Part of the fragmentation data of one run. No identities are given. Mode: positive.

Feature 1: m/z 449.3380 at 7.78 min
59.0628 (59)
350.3361 (2)
350.3522 (3)
365.2137 (3)
409.8261 (2)
419.3275 (14)
419.3482 (5)
420.3281 (1)
428.8263 (7)
449.3393 (100)

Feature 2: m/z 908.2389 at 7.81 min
207.0302 (1)
223.0640 (2)
267.0004 (2)
281.0494 (5)
297.0838 (2)
299.0638 (1)
341.0180 (5)
355.0708 (19)
371.1013 (22)
429.0895 (10)
445.1193 (14)
447.1064 (1)
503.0994 (1)
519.1432 (1)
521.1162 (1)
850.6656 (5)
905.3110 (1)
908.2358 (100)

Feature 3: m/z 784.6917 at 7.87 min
184.0736 (3)
264.2695 (21)
282.2801 (2)
586.5925 (14)
588.6072 (2)
604.6034 (48)
622.6132 (7)
766.6558 (100)

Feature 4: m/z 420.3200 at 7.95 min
57.0774 (2)
86.1004 (2)
93.0747 (2)
118.9229 (1)
149.0217 (2)
162.9457 (14)
184.0763 (3)
185.0763 (2)
222.0191 (7)
250.2505 (2)
264.2677 (8)
268.9749 (2)
294.9919 (2)
297.0022 (4)
309.0331 (2)
313.0034 (9)
325.0321 (7)
329.1613 (3)
337.1808 (2)
337.2082 (3)
343.0546 (2)
354.3712 (3)
367.3325 (7)
385.3454 (3)
403.2302 (8)
403.3548 (2)
411.3181 (20)
420.3205 (100)

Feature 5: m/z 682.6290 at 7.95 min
88.0777 (2)
88.1136 (23)
89.1180 (1)
100.1124 (1)
236.2298 (1)
237.2444 (1)
280.2547 (1)
282.2709 (1)
316.2786 (1)
340.2941 (1)
369.3512 (3)
420.3789 (1)
496.2560 (1)
496.2828 (1)
497.2681 (6)
553.3358 (6)
576.5748 (3)
577.5806 (5)
609.3901 (6)
609.4154 (3)
646.6095 (11)
664.6235 (23)
665.4653 (22)
682.6322 (100)

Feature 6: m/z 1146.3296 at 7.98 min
207.0319 (1)
221.0842 (2)
223.0629 (1)
266.9995 (2)
281.0514 (7)
295.1040 (1)
297.0823 (2)
341.0184 (6)
355.0704 (21)
369.1210 (1)
371.1017 (24)
415.0370 (1)
429.0891 (21)
445.1202 (19)
503.1072 (9)
519.1390 (4)
577.1276 (2)
593.1574 (1)
651.1413 (2)
667.1782 (1)
741.1956 (1)
815.2125 (1)
873.2017 (1)
889.2333 (1)
1095.2465 (3)
1111.2885 (26)
1142.6508 (1)
1146.3236 (100)

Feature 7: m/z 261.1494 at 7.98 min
81.0719 (6)
98.9766 (100)
99.9775 (29)
140.0022 (34)
140.9978 (30)
141.0386 (7)
158.9984 (18)
159.0305 (19)
160.0059 (21)
160.0354 (23)
160.9929 (8)
219.0730 (21)
219.1044 (6)
220.0832 (6)
244.1478 (16)
244.1908 (3)

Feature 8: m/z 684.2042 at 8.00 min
73.0484 (2)
147.0653 (6)
207.0319 (9)
221.0840 (18)
266.9990 (8)
281.0512 (12)
295.1031 (5)
324.9874 (3)
341.0173 (44)
355.0696 (41)
400.9842 (8)
415.0335 (2)
429.0876 (77)
445.1207 (3)
475.0011 (3)
489.0545 (4)
651.1426 (2)
682.0211 (2)
684.1995 (100)

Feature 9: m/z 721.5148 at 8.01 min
83.0872 (6)
100.1130 (100)
101.1159 (17)
322.2116 (3)
369.3620 (2)
580.5390 (15)
604.5917 (6)
622.5889 (2)
661.4964 (8)
721.5055 (64)

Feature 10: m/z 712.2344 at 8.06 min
88.1145 (2)
215.1775 (1)
291.2015 (3)
369.3520 (28)
369.3773 (4)
439.3380 (3)
551.4987 (6)
579.5131 (3)
643.5219 (1)
643.5369 (3)
644.5364 (3)
652.1226 (8)
712.2325 (100)

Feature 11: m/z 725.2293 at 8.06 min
59.0642 (13)
335.1265 (20)
413.2684 (1)
542.4998 (6)
626.5932 (6)
643.5178 (46)
643.5408 (11)
643.5535 (2)
643.5703 (5)
665.5064 (3)
666.4777 (3)
666.4935 (9)
725.2267 (100)

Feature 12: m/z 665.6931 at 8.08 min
88.1125 (6)
262.2512 (5)
337.2738 (8)
338.2743 (10)
339.2885 (23)
340.2936 (19)
365.3054 (19)
366.3078 (21)
367.3213 (6)
368.3282 (9)
584.5747 (3)
602.5875 (29)
603.5730 (2)
609.3904 (3)
620.5953 (12)
630.5529 (100)
647.6049 (5)
648.5653 (32)

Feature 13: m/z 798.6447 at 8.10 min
250.2537 (2)
264.2688 (19)
282.2801 (2)
588.6085 (2)
600.6077 (13)
602.6226 (2)
618.6182 (47)
636.6273 (8)
780.6710 (100)

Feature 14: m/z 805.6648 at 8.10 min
59.0630 (12)
184.0727 (100)
185.0769 (30)
186.0771 (14)
413.2593 (14)
414.2726 (16)
415.2821 (9)
622.4821 (7)
746.4694 (10)
747.6129 (10)
780.6617 (9)

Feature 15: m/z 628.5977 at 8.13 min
250.2474 (1)
252.2688 (2)
262.2538 (10)
264.2670 (12)
280.2608 (2)
282.2776 (2)
299.2626 (1)
328.2965 (1)
329.3049 (1)
339.2914 (1)
340.2928 (1)
341.3037 (1)
342.3057 (1)
383.3109 (1)
411.3467 (12)
439.3749 (6)
467.4056 (1)
593.5126 (1)
593.5372 (7)
598.5984 (2)
610.5875 (6)
611.4221 (1)
611.5478 (1)
628.5985 (100)

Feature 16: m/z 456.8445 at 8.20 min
162.9473 (12)
222.0231 (6)
264.2763 (7)
406.3240 (4)
418.3240 (17)
418.8307 (8)
426.8209 (13)
427.3234 (100)
427.8295 (42)
456.8497 (26)

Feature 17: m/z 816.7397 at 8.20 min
124.9999 (4)
184.0730 (100)
185.0760 (34)
798.6949 (16)
814.0933 (8)

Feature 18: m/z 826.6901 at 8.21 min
184.0736 (34)
654.6164 (10)
778.6126 (28)
808.6945 (4)
815.7002 (100)
816.7137 (6)

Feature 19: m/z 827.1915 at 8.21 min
184.0728 (38)
185.0759 (3)
654.6140 (13)
655.5961 (3)
655.6240 (8)
778.6088 (25)
779.6107 (20)
798.7088 (3)
815.6994 (100)
816.7048 (95)
817.6954 (5)
827.1877 (47)

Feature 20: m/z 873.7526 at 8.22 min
184.0730 (13)
786.6013 (4)
815.6976 (100)

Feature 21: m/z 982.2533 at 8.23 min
223.0625 (1)
266.9998 (1)
281.0501 (4)
297.0827 (2)
341.0190 (5)
355.0707 (14)
371.1014 (18)
415.0316 (1)
429.0899 (9)
445.1205 (12)
503.1084 (2)
519.1353 (3)
521.1196 (1)
900.6714 (1)
982.2569 (100)

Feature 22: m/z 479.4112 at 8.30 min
88.1133 (100)
89.1165 (23)

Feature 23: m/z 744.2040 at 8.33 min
73.0451 (1)
147.0675 (3)
184.0750 (2)
207.0392 (3)
281.0508 (16)
295.1073 (3)
326.9699 (5)
326.9963 (2)
341.0245 (7)
355.0672 (5)
415.0228 (2)
415.0475 (4)
427.3561 (2)
429.0815 (3)
429.0977 (6)
429.1165 (1)
503.1134 (11)
603.5175 (1)
603.5408 (2)
744.2074 (100)

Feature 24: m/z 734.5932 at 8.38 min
59.0619 (5)
88.1116 (9)
100.1109 (6)
147.1139 (6)
184.0727 (100)
215.1870 (8)
283.2862 (4)
327.0745 (5)
337.2774 (7)
338.2839 (7)
356.9698 (18)
369.3268 (7)
369.3534 (69)
418.2696 (15)
430.3654 (10)
445.3666 (8)
603.5548 (12)
609.2541 (65)
616.1994 (25)
617.5905 (38)
617.6154 (26)
635.5983 (9)
649.5710 (13)
674.5480 (13)
717.5093 (7)
717.5423 (8)

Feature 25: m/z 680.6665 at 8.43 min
59.0630 (13)
263.2340 (1)
264.2665 (1)
369.3519 (2)
381.3001 (4)
383.3159 (6)
407.3152 (3)
409.3323 (2)
435.3473 (2)
437.3646 (1)
463.3749 (3)
491.4063 (1)
495.2663 (2)
519.4437 (2)
547.4713 (2)
551.3335 (2)
575.5043 (3)
581.6060 (2)
603.5355 (1)
604.5995 (3)
607.3926 (3)
622.6093 (1)
662.6389 (1)
663.4543 (11)
663.5810 (1)
670.6101 (1)
678.4940 (1)
680.6650 (100)

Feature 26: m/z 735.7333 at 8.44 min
88.1132 (30)
264.2682 (5)
600.6053 (1)
612.6047 (2)
630.6177 (28)
636.6250 (1)
648.6304 (11)
735.7339 (100)

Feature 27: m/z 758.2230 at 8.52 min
147.0657 (4)
184.0737 (1)
207.0324 (4)
221.0849 (8)
266.9997 (2)
281.0516 (33)
295.1031 (3)
326.9659 (3)
341.0181 (17)
355.0705 (13)
369.1225 (1)
400.9857 (1)
415.0369 (13)
429.0894 (21)
475.0018 (1)
503.1076 (31)
563.0721 (1)
741.1964 (2)
755.7994 (1)
758.2202 (100)

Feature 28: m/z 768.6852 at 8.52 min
88.0839 (1)
88.1133 (17)
184.0731 (3)
282.2789 (4)
308.2861 (1)
310.3135 (1)
369.3517 (1)
389.3016 (4)
514.3521 (1)
523.4396 (1)
579.5342 (1)
627.5350 (4)
686.5613 (1)
686.6002 (1)
708.5848 (1)
768.6797 (100)

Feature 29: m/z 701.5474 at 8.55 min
135.1203 (1)
155.1018 (1)
161.1299 (1)
184.0782 (2)
233.2244 (1)
243.2084 (1)
259.2371 (1)
279.1844 (1)
287.2813 (2)
313.2787 (1)
315.1925 (2)
315.2077 (1)
331.1791 (1)
332.1815 (1)
333.2029 (11)
369.3507 (36)
370.3572 (4)
371.3584 (2)
372.3572 (1)
386.3395 (1)
581.5374 (2)
603.5342 (1)
666.5830 (1)
683.5558 (1)
699.3491 (2)
701.5483 (100)

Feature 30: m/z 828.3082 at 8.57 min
88.1117 (23)
184.0710 (100)
243.0784 (15)
264.2643 (16)
265.2679 (10)
489.3237 (10)
514.3494 (14)
555.4213 (13)
577.4969 (11)
589.4022 (13)
645.4795 (24)
646.4836 (7)
647.6702 (11)
648.6421 (8)
648.6638 (24)
658.6103 (16)
687.6302 (17)
743.5352 (7)
768.4980 (7)
768.5498 (13)
768.5781 (67)
768.6395 (36)
769.4907 (17)
809.7112 (46)
810.6833 (10)
810.7109 (89)
811.6099 (8)
828.3141 (38)

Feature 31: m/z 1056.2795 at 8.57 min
223.0632 (1)
266.9980 (1)
281.0496 (3)
297.0821 (1)
341.0167 (4)
355.0691 (12)
371.1001 (18)
415.0353 (1)
429.0883 (7)
445.1185 (12)
503.1040 (2)
519.1385 (3)
1056.2744 (100)

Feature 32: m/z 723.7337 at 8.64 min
88.1136 (39)
147.1174 (1)
264.2693 (5)
282.2790 (1)
319.2254 (1)
320.2304 (1)
369.3524 (16)
370.3560 (25)
600.6046 (2)
618.6167 (32)
624.6321 (3)
636.6274 (13)
670.5681 (1)
688.5791 (3)
706.5845 (2)
723.7330 (100)

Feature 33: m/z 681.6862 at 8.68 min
88.1130 (4)
250.2537 (9)
264.2689 (17)
268.2664 (3)
282.2797 (5)
294.2108 (2)
312.2155 (3)
313.2267 (2)
340.2925 (5)
369.3524 (24)
370.3528 (16)
371.3560 (9)
385.3445 (3)
407.3124 (2)
495.2548 (2)
496.2653 (7)
550.4801 (4)
552.3253 (12)
600.6137 (6)
608.3909 (8)
618.6182 (100)
636.6313 (36)
646.5926 (8)
664.4568 (47)
664.5776 (2)

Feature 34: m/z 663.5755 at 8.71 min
262.2515 (7)
263.2568 (5)
264.2710 (4)
265.2729 (3)
276.2642 (2)
278.2863 (2)
290.2830 (2)
295.2326 (4)
367.3380 (3)
369.3515 (25)
429.3757 (3)
430.3786 (9)
431.3839 (3)
439.2017 (4)
445.3691 (4)
446.3678 (12)
477.4412 (2)
491.4532 (2)
495.2693 (11)
549.4716 (4)
551.3245 (11)
562.4008 (2)
576.4233 (5)
607.3893 (12)
627.6221 (6)
645.5557 (11)
645.6367 (67)
663.5688 (100)

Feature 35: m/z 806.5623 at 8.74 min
102.1279 (1)
184.0727 (11)
495.4347 (1)
533.4210 (1)
623.4952 (1)
650.4336 (1)
706.4598 (1)
718.4599 (1)
721.4740 (1)
743.4562 (1)
747.4744 (1)
747.5007 (1)
772.5447 (1)
788.5422 (1)
789.6562 (1)
806.5603 (100)

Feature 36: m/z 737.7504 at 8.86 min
88.1133 (49)
264.2685 (8)
282.2784 (1)
614.6223 (4)
632.6331 (43)
650.6438 (18)
702.5758 (1)
735.3931 (1)
737.7470 (100)

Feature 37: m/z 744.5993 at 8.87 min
147.1135 (1)
161.1342 (1)
184.0725 (8)
197.0807 (2)
215.1775 (1)
243.2155 (1)
337.2723 (1)
341.2008 (1)
359.2224 (1)
369.3513 (13)
429.3694 (1)
471.3460 (4)
473.3661 (3)
499.3695 (1)
499.3969 (1)
501.3961 (2)
521.4557 (14)
603.5275 (8)
629.5469 (1)
656.6423 (1)
684.3867 (1)
684.5455 (1)
685.5577 (1)
691.5178 (1)
709.5166 (3)
709.5634 (1)
727.5713 (4)
744.5918 (100)

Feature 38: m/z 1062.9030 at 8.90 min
308.2939 (2)
413.2657 (11)
672.6254 (100)
1045.8441 (9)
1062.9004 (66)

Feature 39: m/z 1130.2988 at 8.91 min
266.9982 (1)
281.0504 (2)
297.0815 (1)
341.0167 (3)
355.0694 (9)
371.1008 (15)
429.0872 (6)
445.1187 (10)
503.1080 (2)
519.1368 (2)
1130.2931 (100)

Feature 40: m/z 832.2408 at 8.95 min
147.0650 (2)
207.0320 (2)
221.0840 (10)
266.9990 (3)
281.0508 (17)
295.1031 (3)
326.9644 (1)
341.0182 (7)
355.0693 (43)
369.1214 (1)
400.9846 (2)
415.0364 (6)
429.0884 (10)
489.0545 (2)
503.1068 (11)
577.1257 (5)
815.2112 (3)
829.5815 (1)
832.2367 (100)

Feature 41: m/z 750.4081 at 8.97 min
88.1124 (3)
709.3785 (100)
750.4080 (18)

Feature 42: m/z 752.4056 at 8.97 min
88.1130 (5)
647.6498 (6)
652.6571 (2)
653.6671 (7)
665.6675 (4)
710.3849 (4)
711.3795 (100)
752.4059 (19)

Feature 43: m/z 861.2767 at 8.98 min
184.0746 (1)
561.4461 (7)
563.4767 (11)
564.4767 (4)
565.4714 (1)
573.4803 (6)
574.4810 (3)
589.5063 (2)
616.5062 (3)
801.5421 (4)
801.6021 (2)
843.7115 (6)
844.5891 (2)
844.6882 (5)
852.5756 (1)
861.2679 (100)

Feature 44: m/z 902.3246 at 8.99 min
88.1136 (18)
275.2041 (16)
293.2180 (8)
515.3701 (6)
551.5038 (5)
575.5012 (82)
577.5156 (13)
585.4617 (22)
587.4806 (11)
599.5032 (10)
601.5283 (7)
603.4559 (37)
603.5355 (6)
605.4794 (50)
611.4769 (25)
613.4837 (17)
629.4741 (66)
631.4869 (45)
686.6603 (7)
771.6108 (30)
798.4786 (7)
842.5577 (7)
843.6196 (13)
867.7078 (100)
885.6829 (8)
885.7208 (39)
902.3193 (98)

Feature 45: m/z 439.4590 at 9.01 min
88.1125 (100)
102.1264 (18)
133.0855 (9)
183.1737 (11)
240.1530 (28)
352.1915 (26)
352.2140 (4)
352.3645 (17)
356.2450 (28)
379.2249 (12)
422.3499 (12)
422.3727 (19)
439.4604 (53)

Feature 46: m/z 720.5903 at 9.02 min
88.1181 (1)
135.1138 (1)
147.1213 (2)
184.0703 (4)
243.2101 (2)
257.2258 (3)
259.2393 (3)
313.1413 (2)
317.2166 (7)
335.2202 (12)
337.2644 (1)
337.2776 (1)
339.2895 (1)
368.1797 (1)
369.3526 (63)
381.3262 (2)
391.2797 (2)
423.3812 (5)
579.5353 (36)
605.5647 (11)
660.5219 (4)
685.5687 (7)
685.6044 (5)
685.6261 (8)
703.5278 (3)
703.5622 (10)
703.6124 (6)
720.5853 (100)

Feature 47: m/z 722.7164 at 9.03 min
59.0629 (9)
88.1138 (3)
369.3554 (5)
370.3593 (2)
423.3525 (3)
425.3637 (12)
435.3428 (1)
449.3611 (8)
452.2302 (2)
463.3617 (1)
463.3804 (4)
477.3983 (3)
505.4276 (3)
519.4355 (2)
521.4612 (1)
533.4550 (2)
535.4765 (1)
547.4706 (2)
561.4855 (4)
575.5015 (8)
607.5677 (2)
623.6534 (3)
635.6465 (1)
646.6542 (1)
687.6273 (1)
704.6959 (3)
705.5950 (3)
722.7134 (100)

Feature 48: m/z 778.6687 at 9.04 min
100.1119 (2)
102.1282 (2)
193.0171 (1)
209.0132 (2)
221.0461 (9)
237.0442 (2)
461.2962 (5)
473.3253 (15)
489.3335 (2)
491.3448 (1)
549.4778 (2)
575.5047 (2)
577.5156 (2)
713.5640 (1)
725.6145 (6)
731.5872 (2)
743.6210 (50)
760.6418 (2)
761.6363 (9)
778.6591 (100)

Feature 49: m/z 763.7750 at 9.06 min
184.0736 (3)
264.2681 (15)
282.2787 (3)
628.6381 (8)
646.6484 (100)
664.6587 (35)
763.7658 (33)

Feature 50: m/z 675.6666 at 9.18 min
281.2845 (3)
360.3509 (39)
638.5870 (4)
640.6259 (100)
641.6875 (6)
642.0884 (8)
642.2957 (6)
642.4807 (4)
642.6659 (18)
642.8807 (12)
658.6373 (8)
675.6633 (9)

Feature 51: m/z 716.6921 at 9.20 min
59.0630 (29)
699.5662 (1)
716.6915 (100)

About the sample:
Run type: pooled QC
Method: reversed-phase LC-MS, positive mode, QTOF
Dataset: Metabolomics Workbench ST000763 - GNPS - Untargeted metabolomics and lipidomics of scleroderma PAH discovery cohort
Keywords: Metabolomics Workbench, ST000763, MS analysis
